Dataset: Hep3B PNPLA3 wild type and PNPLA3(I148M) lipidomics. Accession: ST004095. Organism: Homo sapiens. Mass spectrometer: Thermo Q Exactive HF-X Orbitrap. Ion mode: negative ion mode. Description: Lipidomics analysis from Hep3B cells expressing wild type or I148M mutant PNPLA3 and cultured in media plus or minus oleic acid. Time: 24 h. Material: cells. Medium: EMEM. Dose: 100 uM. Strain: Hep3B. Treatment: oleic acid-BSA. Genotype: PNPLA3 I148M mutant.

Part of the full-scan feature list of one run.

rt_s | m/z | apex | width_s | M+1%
623 | 749.605 | 8.3e4 | 19 | -
623 | 207.088 | 6.2e4 | 6 | -
624 | 892.465 | 2.3e5 | 8 | 58
624 | 768.680 | 1.4e5 | 6 | -
624 | 762.111 | 1.4e5 | 7 | -
624 | 960.453 | 1.3e5 | 5 | -
624 | 482.336 | 8.7e4 | 16 | -
625 | 1537.047 | 2.7e5 | 8 | 104
625 | 467.447 | 1.3e5 | 25 | -
626 | 1094.685 | 3.4e5 | 12 | 70
626 | 951.522 | 1.6e5 | 4 | -
626 | 544.450 | 1.4e5 | 8 | -
627 | 571.469 | 2.9e5 | 11 | -
627 | 728.604 | 2.0e5 | 9 | -
627 | 699.617 | 1.5e5 | 11 | -
627 | 1560.032 | 1.4e5 | 4 | -
627 | 481.462 | 1.1e5 | 16 | -
627 | 714.553 | 9.3e4 | 6 | -
627 | 683.610 | 9.0e4 | 13 | -
628 | 508.473 | 2.9e5 | 7 | -
628 | 846.531 | 1.1e5 | 4 | -
628 | 241.996 | 1.0e5 | 7 | -
628 | 715.612 | 9.7e4 | 20 | -
629 | 859.587 | 3.6e5 | 15 | 73
629 | 732.626 | 3.5e5 | 12 | -
629 | 1459.153 | 3.3e5 | 9 | 60
629 | 760.558 | 3.1e5 | 8 | 41
629 | 721.585 | 2.9e5 | 14 | 49
629 | 795.589 | 2.4e5 | 7 | -
629 | 727.646 | 2.4e5 | 23 | -
629 | 743.595 | 2.2e5 | 17 | -
629 | 971.478 | 1.2e5 | 5 | -
630 | 214.414 | 2.2e5 | 8 | -
630 | 812.584 | 1.2e5 | 12 | -
630 | 236.105 | 1.1e5 | 17 | -
630 | 823.624 | 2.8e5 | 9 | 55
630 | 226.978 | 2.8e5 | 8 | -
630 | 397.369 | 1.6e5 | 40 | -
630 | 774.942 | 1.5e5 | 6 | -
630 | 228.906 | 1.4e5 | 7 | -
630 | 839.617 | 1.4e5 | 18 | -
630 | 339.200 | 9.7e4 | 13 | -
631 | 1458.149 | 3.8e5 | 10 | -
631 | 909.551 | 3.6e5 | 8 | -
631 | 1660.087 | 2.2e5 | 4 | -
631 | 953.538 | 2.2e5 | 7 | -
631 | 212.911 | 1.7e5 | 10 | -
631 | 271.016 | 1.6e5 | 6 | -
631 | 857.495 | 1.2e5 | 8 | -
631 | 220.877 | 1.2e5 | 10 | -
632 | 299.919 | 3.4e5 | 6 | -
632 | 701.584 | 3.2e5 | 18 | -
632 | 903.492 | 3.2e5 | 11 | 62
632 | 727.600 | 2.3e5 | 17 | -
632 | 1570.055 | 2.3e5 | 6 | 101
632 | 874.461 | 2.2e5 | 3 | -
632 | 294.179 | 1.2e5 | 20 | -
633 | 773.125 | 3.8e5 | 11 | 199
633 | 214.410 | 3.6e5 | 8 | -
633 | 774.926 | 2.3e5 | 10 | -
633 | 453.431 | 1.9e5 | 35 | -
633 | 774.129 | 1.7e5 | 12 | -
633 | 1517.080 | 1.4e5 | 4 | -
633 | 302.831 | 1.3e5 | 27 | -
633 | 794.557 | 1.3e5 | 11 | -
633 | 744.596 | 1.3e5 | 16 | -
634 | 878.576 | 1.4e5 | 5 | -
635 | 767.304 | 3.8e5 | 5 | -
635 | 742.634 | 2.2e5 | 8 | -
635 | 1544.086 | 1.7e5 | 6 | 126
635 | 780.858 | 1.7e5 | 11 | -
635 | 768.292 | 1.6e5 | 8 | -
636 | 753.550 | 3.4e5 | 8 | -
636 | 741.646 | 3.4e5 | 4 | -
636 | 897.550 | 3.4e5 | 6 | 72
637 | 737.538 | 2.1e5 | 11 | 65
637 | 702.588 | 2.0e5 | 21 | -
637 | 831.528 | 1.8e5 | 9 | -
637 | 747.713 | 1.5e5 | 9 | -
637 | 732.482 | 1.3e5 | 6 | -
638 | 748.632 | 3.3e5 | 5 | -
638 | 747.178 | 3.2e5 | 4 | 45
638 | 748.938 | 1.8e5 | 9 | -
638 | 688.495 | 1.7e5 | 7 | -
639 | 1518.119 | 3.8e5 | 9 | 63
639 | 748.489 | 3.0e5 | 5 | -
639 | 861.545 | 2.8e5 | 11 | 38
640 | 214.413 | 2.9e5 | 8 | -
640 | 732.625 | 1.8e5 | 7 | -
640 | 764.556 | 1.5e5 | 8 | -
641 | 1554.130 | 2.3e5 | 8 | 58
641 | 1586.106 | 1.3e5 | 5 | 92
641 | 835.533 | 1.1e5 | 6 | -
643 | 1026.254 | 1.1e5 | 10 | 88
643 | 945.511 | 1.0e5 | 9 | -
643 | 236.105 | 9.6e4 | 6 | -
643 | 1025.254 | 9.5e4 | 8 | -
643 | 485.000 | 7.4e4 | 7 | -
643 | 241.996 | 7.2e4 | 8 | -
644 | 481.332 | 2.4e5 | 15 | 39
